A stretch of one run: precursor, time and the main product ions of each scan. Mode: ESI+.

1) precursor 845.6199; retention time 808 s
strong (>30%): 845.610
medium (5-30%): 207.103 235.092 279.086 503.241 504.243 561.341 565.243 566.245 567.253 673.464 674.463 733.481 785.586 786.583 842.662 843.543 843.601

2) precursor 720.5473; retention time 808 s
strong (>30%): 720.538
medium (5-30%): 128.102 248.193 278.140 293.161 324.145 384.162 436.271 437.269 452.306 455.281 496.291 497.295 564.429 608.411 609.418 717.592 718.720

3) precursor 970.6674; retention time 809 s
strong (>30%): 970.655
medium (5-30%): 122.097 146.117 351.114 418.179 419.190 474.250 639.144 670.171 671.164 672.171 799.504 910.634 911.650 966.486 967.475 968.479 968.716

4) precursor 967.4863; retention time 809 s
strong (>30%): 118.124 146.117 326.174 418.182 669.167 670.175 671.164 672.170 686.170 689.176 858.538 910.641 965.469
medium (5-30%): 336.162 382.177 419.190 687.194 911.636

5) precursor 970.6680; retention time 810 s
strong (>30%): 671.169 970.660
medium (5-30%): 122.096 146.118 326.176 351.110 372.178 400.174 418.185 419.194 670.168 672.174 688.177 910.631 911.637 966.493 967.487 968.475

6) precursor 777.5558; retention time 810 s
strong (>30%): 775.534 777.546
medium (5-30%): 122.097 146.118 179.151 205.082 243.216 249.077 249.176 267.086 494.273 497.309 522.319 665.406 666.417 773.591 774.714 775.676

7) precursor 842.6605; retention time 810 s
strong (>30%): 235.096 279.085 297.094 503.246 504.250 565.245 673.462 733.491 785.595 842.651
medium (5-30%): 207.100 261.070 280.084 521.253 566.244 783.592 839.507 840.625

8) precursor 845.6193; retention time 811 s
strong (>30%): 845.614
medium (5-30%): 207.102 261.075 279.087 297.097 503.246 504.248 565.244 566.250 673.464 674.473 733.488 734.491 785.592 786.596 842.655 843.561 843.640

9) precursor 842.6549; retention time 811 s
strong (>30%): 146.118 279.087 297.099 503.246 565.244 673.472 733.490 785.594 840.633 842.650
medium (5-30%): 189.092 207.103 235.095 561.347 651.488 734.484 787.591 839.648

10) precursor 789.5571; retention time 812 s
strong (>30%): 789.553
medium (5-30%): 146.121 207.098 235.096 279.087 548.396 565.294 617.400 677.423 678.435 729.531 786.590 787.589 787.693
weak (<5%): 436.261 505.263 673.464 785.563

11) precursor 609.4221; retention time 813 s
strong (>30%): 609.418
medium (5-30%): 607.587
weak (<5%): 256.259 297.332 298.158 311.303 322.315 368.354 441.228 576.551 591.637 605.594 606.536 606.584

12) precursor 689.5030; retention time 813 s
strong (>30%): 689.498
medium (5-30%): 72.962 122.100 409.747 410.202 465.247 577.378 578.379 579.388 589.607 644.601 650.806 686.427 686.651 687.524 687.663
weak (<5%): 580.376 686.512

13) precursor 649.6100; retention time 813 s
strong (>30%): 649.605
medium (5-30%): 220.138 240.958 278.248 368.400 377.354 481.169 553.521 628.603 629.615 632.632 646.480 646.526 646.624 647.438 647.498 647.549 647.620

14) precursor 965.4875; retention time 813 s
strong (>30%): 146.117 336.150 418.181 637.145 638.136 639.146 669.170 671.169 672.181 687.181 689.182 962.647 962.740 965.479
medium (5-30%): 670.177 688.183 950.497 961.626

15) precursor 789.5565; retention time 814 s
strong (>30%): 789.549
medium (5-30%): 235.096 279.087 297.097 617.403 677.424 678.428 729.526 730.530 786.587 787.586
weak (<5%): 207.100 280.090 505.273 565.300 618.398 674.459 675.457

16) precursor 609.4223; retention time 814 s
strong (>30%): 609.417
medium (5-30%): 296.331 324.361 607.592
weak (<5%): 268.310 298.320 310.345 311.296 312.330 322.317 324.330 340.321 441.233 479.274 606.428 606.591 607.421

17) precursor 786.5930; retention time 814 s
strong (>30%): 279.088 297.097 677.425 729.523 786.589
medium (5-30%): 208.099 235.097 261.076 280.093 565.292 617.405 674.461 675.458 678.440 730.528 783.506 783.675 784.565

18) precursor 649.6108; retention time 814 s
strong (>30%): 647.434 649.601
medium (5-30%): 217.202 264.266 272.177 312.984 348.259 377.348 378.344 409.194 483.157 628.600 629.604 646.485 646.607 647.211 647.547 647.625

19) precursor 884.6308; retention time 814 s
strong (>30%): 884.621
medium (5-30%): 118.124 122.092 173.133 269.154 284.171 297.094 328.151 374.162 545.241 772.499 824.604 825.608 881.554 881.653 881.749 882.594 882.690

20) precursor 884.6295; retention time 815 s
strong (>30%): 884.620
medium (5-30%): 118.123 122.099 181.091 217.105 311.152 328.157 329.163 392.165 608.262 608.303 712.475 713.495 772.487 775.526 824.598 881.532 882.575

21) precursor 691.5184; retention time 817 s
strong (>30%): 577.367 579.385 580.389 689.495
medium (5-30%): 190.170 365.267 393.178 449.250 465.248 467.257 468.267 521.319 687.504 687.655 688.471 688.538 688.634 689.664

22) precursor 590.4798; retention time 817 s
strong (>30%): 588.623 590.474
medium (5-30%): 310.315 348.251 411.178 523.381 543.407 587.410 587.518 587.623 588.407 588.481 588.540 588.910

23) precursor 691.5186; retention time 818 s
strong (>30%): 689.495 691.512
medium (5-30%): 465.247 577.372 579.383 688.667 689.647 689.686
weak (<5%): 122.095 180.100 231.131 355.138 466.248 468.268 536.115 687.614 688.562 688.631

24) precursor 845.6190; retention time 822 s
strong (>30%): 279.086 845.608
medium (5-30%): 207.103 217.086 261.073 262.080 280.087 297.097 503.242 565.250 566.245 567.230 673.459 733.476 785.583 842.699 843.540 843.643

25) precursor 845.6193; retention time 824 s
strong (>30%): 261.073 279.086 297.095 785.585
medium (5-30%): 146.115 207.101 217.086 233.084 251.088 280.089 299.095 561.330 565.237 673.452 733.461 734.483 786.604 842.703

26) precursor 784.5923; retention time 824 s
strong (>30%): 233.078 261.074 279.086 297.096 729.527
medium (5-30%): 205.085 215.069 251.090 280.090 353.160 506.271 595.414 596.418 617.399 673.484 677.433 781.547 782.723

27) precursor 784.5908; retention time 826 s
strong (>30%): 233.082 261.077 279.086 297.097 729.529
medium (5-30%): 122.095 146.119 205.086 235.095 251.092 269.109 279.133 280.089 522.343 617.394 781.652 782.647 782.742

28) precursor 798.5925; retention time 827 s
strong (>30%): 798.585
medium (5-30%): 118.118 146.116 279.086 574.329 686.456 686.543 687.454 795.645 796.575 796.696
weak (<5%): 122.098 128.104

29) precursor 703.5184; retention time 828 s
strong (>30%): 591.385 703.511
medium (5-30%): 479.263 592.392
weak (<5%): 155.089 335.153 367.140 368.147 405.192 447.300 461.252 480.265 593.391 636.541 700.590 700.650 701.473 701.636

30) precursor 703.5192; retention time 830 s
strong (>30%): 591.390 703.514
medium (5-30%): 479.262 592.391
weak (<5%): 350.289 367.140 391.278 461.250 462.265 480.265 481.271 517.315 593.394 647.454 700.548 700.630 701.525 701.594

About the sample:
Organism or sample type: Cyanobacteria
Instrument: maXis
Preparation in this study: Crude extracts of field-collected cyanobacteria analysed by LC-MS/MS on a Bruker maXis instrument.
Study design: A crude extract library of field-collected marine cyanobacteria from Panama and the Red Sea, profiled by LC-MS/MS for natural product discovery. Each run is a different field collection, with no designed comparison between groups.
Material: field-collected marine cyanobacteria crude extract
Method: maXis LC-MS/MS
Data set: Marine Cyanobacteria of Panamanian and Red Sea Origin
